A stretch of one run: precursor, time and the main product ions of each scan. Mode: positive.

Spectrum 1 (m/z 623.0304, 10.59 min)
{"peaks": [[125.9936, 13], [191.9630, 8], [206.9617, 8], [331.9583, 15], [393.9727, 25], [411.9758, 7], [413.9763, 10], [415.9705, 11], [455.9911, 14], [457.9916, 8], [475.9924, 17], [477.9863, 42], [540.0085, 100], [541.0125, 8], [558.0225, 32], [559.0283, 10], [621.4145, 14], [623.0300, 75]]}

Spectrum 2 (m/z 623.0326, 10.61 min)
{"peaks": [[204.9740, 8], [254.9232, 8], [289.9420, 9], [316.9404, 7], [393.9721, 24], [413.9738, 7], [415.9655, 10], [455.9863, 11], [475.9965, 29], [477.9854, 25], [540.0065, 100], [541.0110, 9], [558.0169, 19], [559.0145, 9], [619.4435, 7], [620.3754, 7], [621.4097, 6], [623.0323, 55]]}

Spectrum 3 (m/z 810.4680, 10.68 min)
{"peaks": [[294.9075, 100], [295.9103, 10], [296.9055, 14], [312.9138, 16], [336.9484, 41], [350.9677, 15], [354.9595, 26], [368.9761, 17], [369.9834, 14], [370.9777, 13], [375.0090, 9], [379.0042, 51], [379.9996, 13], [393.0089, 23], [397.0138, 28], [435.0638, 14], [453.0764, 20], [477.1113, 16]]}

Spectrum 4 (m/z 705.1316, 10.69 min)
{"peaks": [[705.1301, 100], [705.4647, 1], [705.5219, 1]]}

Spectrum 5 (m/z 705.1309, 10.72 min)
{"peaks": [[176.1463, 1], [362.0251, 1], [705.1314, 100]]}

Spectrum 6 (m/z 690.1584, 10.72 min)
{"peaks": [[167.0554, 16], [225.0434, 17], [227.0407, 11], [239.0945, 20], [240.0959, 15], [241.0936, 14], [301.0582, 11], [356.0706, 12], [357.0676, 21], [358.0690, 14], [359.0274, 23], [360.0292, 26], [361.0264, 45], [362.0269, 24], [363.0236, 12], [431.0866, 18], [432.0868, 16], [690.1585, 100]]}

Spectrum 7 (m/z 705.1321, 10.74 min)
{"peaks": [[107.0829, 1], [110.0330, 1], [167.0548, 1], [304.3495, 1], [445.3438, 1], [455.2535, 1], [455.9840, 1], [703.4373, 1], [705.1298, 100]]}

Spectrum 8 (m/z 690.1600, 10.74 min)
{"peaks": [[167.0557, 25], [225.0437, 25], [227.0405, 19], [239.0954, 29], [240.0959, 21], [241.0936, 25], [301.0591, 17], [356.0710, 23], [357.0684, 35], [358.0674, 19], [359.0286, 33], [360.0300, 36], [361.0265, 74], [362.0273, 38], [363.0244, 21], [431.0870, 30], [432.0880, 25], [690.1577, 100]]}

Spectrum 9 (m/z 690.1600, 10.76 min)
{"peaks": [[167.0558, 46], [225.0438, 35], [227.0400, 30], [239.0939, 50], [240.0954, 29], [241.0926, 33], [301.0603, 25], [357.0676, 36], [358.0679, 23], [359.0296, 46], [360.0296, 59], [361.0270, 100], [362.0274, 55], [363.0253, 26], [430.0886, 22], [431.0872, 31], [432.0879, 30], [690.1600, 99]]}

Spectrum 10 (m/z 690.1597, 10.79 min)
{"peaks": [[167.0540, 51], [168.0566, 28], [225.0432, 51], [227.0410, 33], [239.0958, 43], [240.0950, 30], [241.0935, 36], [299.0607, 27], [357.0689, 50], [358.0655, 26], [359.0292, 50], [360.0287, 51], [361.0265, 100], [362.0273, 66], [363.0241, 30], [431.0885, 33], [432.0862, 27], [690.1579, 57]]}

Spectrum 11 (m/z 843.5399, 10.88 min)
{"peaks": [[109.1038, 3], [137.1331, 3], [145.0982, 3], [164.1547, 3], [419.2833, 3], [491.1978, 3], [503.2428, 75], [504.2447, 22], [505.2434, 6], [513.6042, 3], [521.2522, 8], [522.2579, 9], [564.2287, 5], [565.2435, 100], [566.2507, 40], [567.2473, 8], [735.5557, 3], [843.5499, 9]]}

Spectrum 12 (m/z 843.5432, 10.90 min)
{"peaks": [[313.2105, 2], [331.2240, 3], [359.2238, 2], [405.3336, 3], [477.2638, 3], [491.2024, 2], [492.1965, 3], [503.2432, 52], [504.2412, 16], [505.2556, 5], [506.2173, 3], [521.2535, 20], [522.2524, 4], [565.2415, 100], [566.2470, 37], [567.2483, 9], [735.5471, 3], [843.5357, 13]]}

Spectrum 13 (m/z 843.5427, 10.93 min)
{"peaks": [[109.1081, 3], [116.1204, 3], [149.1385, 4], [331.2241, 4], [492.2276, 4], [503.2458, 39], [504.2457, 24], [505.2482, 4], [506.2561, 3], [521.2543, 8], [522.2536, 7], [564.2310, 4], [565.2429, 100], [566.2471, 47], [567.2587, 4], [661.4633, 4], [701.5353, 3], [843.5453, 7]]}

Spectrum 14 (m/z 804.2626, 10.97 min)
{"peaks": [[107.9665, 10], [139.0505, 2], [177.1138, 2], [225.0491, 2], [237.0803, 100], [238.0797, 17], [239.0781, 8], [240.0844, 3], [259.0468, 3], [295.3390, 2], [311.0996, 10], [327.1011, 2], [331.2122, 3], [357.1484, 3], [405.1465, 3], [639.5490, 2], [801.5027, 5], [802.4175, 2]]}

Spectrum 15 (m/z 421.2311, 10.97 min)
{"peaks": [[100.1091, 12], [135.1135, 13], [145.0165, 13], [146.9813, 96], [147.9900, 12], [159.0311, 12], [203.0449, 15], [221.0555, 47], [231.0443, 12], [295.2030, 12], [321.1431, 93], [322.1428, 13], [331.2189, 18], [333.2485, 13], [415.1806, 19], [419.1725, 15], [419.2726, 76], [421.2294, 100]]}

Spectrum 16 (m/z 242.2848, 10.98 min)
{"peaks": [[115.9789, 7], [121.1041, 8], [128.9299, 6], [133.9731, 7], [137.0959, 6], [142.1579, 12], [143.1647, 7], [156.8923, 6], [159.0133, 7], [159.0708, 7], [172.0251, 6], [173.1084, 8], [190.9752, 6], [191.0675, 7], [203.0249, 12], [220.0150, 7], [226.2155, 6], [242.2831, 100]]}

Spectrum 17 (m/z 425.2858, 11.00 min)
{"peaks": [[110.1037, 4], [121.0673, 3], [153.0727, 3], [188.0030, 3], [189.0173, 9], [203.0185, 4], [212.2007, 3], [220.9341, 4], [295.2130, 3], [301.1104, 4], [301.1417, 9], [303.1807, 6], [315.1261, 4], [337.2143, 3], [419.1727, 4], [423.2108, 7], [423.3493, 4], [425.2887, 100]]}

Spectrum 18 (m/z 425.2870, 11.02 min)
{"peaks": [[136.9187, 6], [169.8586, 6], [183.0984, 5], [183.1603, 9], [189.0131, 11], [189.0391, 5], [202.0404, 6], [207.0608, 7], [301.1074, 6], [303.1816, 10], [315.1186, 17], [331.2149, 8], [357.2143, 6], [359.1536, 8], [360.0442, 8], [361.0213, 6], [361.0917, 5], [425.2860, 100]]}

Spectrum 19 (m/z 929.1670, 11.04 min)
{"peaks": [[167.0547, 3], [190.0689, 3], [237.0801, 3], [240.0993, 3], [285.0103, 3], [299.0610, 4], [300.0657, 3], [301.0479, 3], [333.0516, 3], [359.0218, 4], [360.0152, 3], [443.0869, 6], [444.1010, 3], [478.9564, 3], [580.4272, 3], [648.9868, 3], [688.5785, 3], [929.1638, 100]]}

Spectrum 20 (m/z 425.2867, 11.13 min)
{"peaks": [[167.1019, 3], [171.0058, 3], [189.0141, 6], [190.9536, 2], [205.1634, 2], [249.0523, 2], [273.0219, 3], [295.2098, 3], [301.1374, 7], [315.0837, 2], [315.1185, 11], [316.1209, 4], [327.0742, 2], [331.2136, 2], [357.1450, 5], [385.1977, 2], [423.1992, 8], [425.2874, 100]]}

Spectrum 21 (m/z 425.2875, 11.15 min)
{"peaks": [[110.1017, 4], [153.0457, 3], [161.0342, 4], [167.0331, 4], [170.1182, 4], [171.0043, 3], [189.0134, 5], [217.0943, 4], [271.0710, 4], [288.0510, 3], [301.1458, 4], [315.1228, 11], [357.1509, 5], [359.2117, 3], [407.0454, 3], [423.2030, 6], [423.2521, 4], [425.2868, 100]]}

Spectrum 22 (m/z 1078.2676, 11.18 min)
{"peaks": [[223.0626, 25], [299.0626, 36], [300.0621, 19], [301.0602, 17], [355.0697, 100], [356.0695, 60], [357.0688, 53], [358.0674, 18], [359.0275, 36], [360.0288, 20], [361.0274, 22], [371.1007, 45], [372.1019, 34], [373.0989, 36], [429.0896, 32], [430.0881, 28], [431.0875, 27], [1078.2645, 59]]}

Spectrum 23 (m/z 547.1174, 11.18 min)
{"peaks": [[167.0550, 14], [207.0330, 13], [223.0640, 100], [224.0649, 24], [225.0420, 97], [226.0431, 18], [227.0396, 16], [299.0635, 23], [300.0583, 12], [315.0447, 21], [353.0421, 11], [371.0498, 27], [372.0516, 11], [427.0604, 31], [445.0701, 45], [446.0668, 16], [447.0627, 12], [545.4039, 10]]}

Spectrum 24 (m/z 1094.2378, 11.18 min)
{"peaks": [[239.0988, 9], [241.0290, 7], [299.0576, 12], [313.1081, 7], [355.0773, 8], [356.0702, 8], [361.0360, 7], [445.0680, 7], [467.0965, 10], [501.0768, 14], [541.1119, 18], [575.1122, 12], [609.5527, 6], [615.1440, 7], [649.1105, 11], [651.1069, 13], [655.1276, 6], [1094.2410, 100]]}

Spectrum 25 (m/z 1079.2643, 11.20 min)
{"peaks": [[223.0651, 26], [299.0639, 42], [355.0697, 88], [356.0723, 55], [357.0681, 69], [358.0691, 23], [359.0292, 27], [360.0311, 23], [361.0273, 31], [371.1026, 47], [372.1014, 36], [373.0970, 42], [374.0985, 26], [429.0878, 27], [430.0912, 25], [431.0867, 42], [1077.2639, 100], [1079.2633, 92]]}

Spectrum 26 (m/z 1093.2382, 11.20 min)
{"peaks": [[114.0883, 8], [124.0894, 12], [165.0696, 10], [224.0671, 9], [239.0938, 20], [240.0921, 12], [299.0569, 8], [395.1779, 8], [416.0353, 9], [429.0924, 7], [446.0617, 10], [502.0910, 7], [575.0971, 10], [649.1077, 13], [650.1132, 11], [670.9617, 8], [1052.5155, 8], [1093.2346, 100]]}

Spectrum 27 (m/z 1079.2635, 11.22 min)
{"peaks": [[223.0647, 29], [299.0637, 34], [300.0658, 33], [301.0555, 26], [355.0699, 76], [356.0717, 72], [357.0673, 90], [358.0681, 27], [359.0290, 30], [361.0264, 24], [362.0250, 20], [371.1037, 32], [372.1011, 45], [373.0980, 42], [429.0900, 20], [431.0882, 61], [1077.2645, 85], [1079.2595, 100]]}

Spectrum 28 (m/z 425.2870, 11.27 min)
{"peaks": [[100.1171, 2], [167.1038, 3], [181.0489, 2], [189.0154, 5], [203.0219, 2], [267.1418, 2], [301.0977, 2], [315.1180, 7], [324.3248, 6], [331.2165, 4], [333.0778, 2], [355.2172, 3], [357.1471, 2], [419.1862, 3], [423.1477, 2], [423.1980, 3], [423.2614, 2], [425.2865, 100]]}

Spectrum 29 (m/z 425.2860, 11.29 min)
{"peaks": [[165.9847, 3], [167.1054, 6], [167.1292, 3], [171.0099, 6], [189.0120, 4], [204.9588, 3], [207.0555, 3], [233.1928, 3], [286.9607, 3], [301.1467, 6], [311.2978, 3], [315.1203, 13], [316.1185, 4], [321.1386, 4], [324.3210, 3], [419.1697, 3], [423.2331, 7], [425.2868, 100]]}

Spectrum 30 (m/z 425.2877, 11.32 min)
{"peaks": [[133.1075, 5], [165.0920, 4], [167.1062, 6], [189.0181, 5], [195.0360, 4], [214.9948, 4], [215.0332, 5], [283.0227, 4], [301.1359, 11], [311.2861, 5], [315.1252, 8], [324.3283, 8], [357.1462, 6], [380.9384, 4], [385.1892, 8], [423.2082, 5], [423.2361, 6], [425.2885, 100]]}

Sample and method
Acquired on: maXis
Method: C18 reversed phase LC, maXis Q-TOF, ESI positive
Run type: blank
Dataset: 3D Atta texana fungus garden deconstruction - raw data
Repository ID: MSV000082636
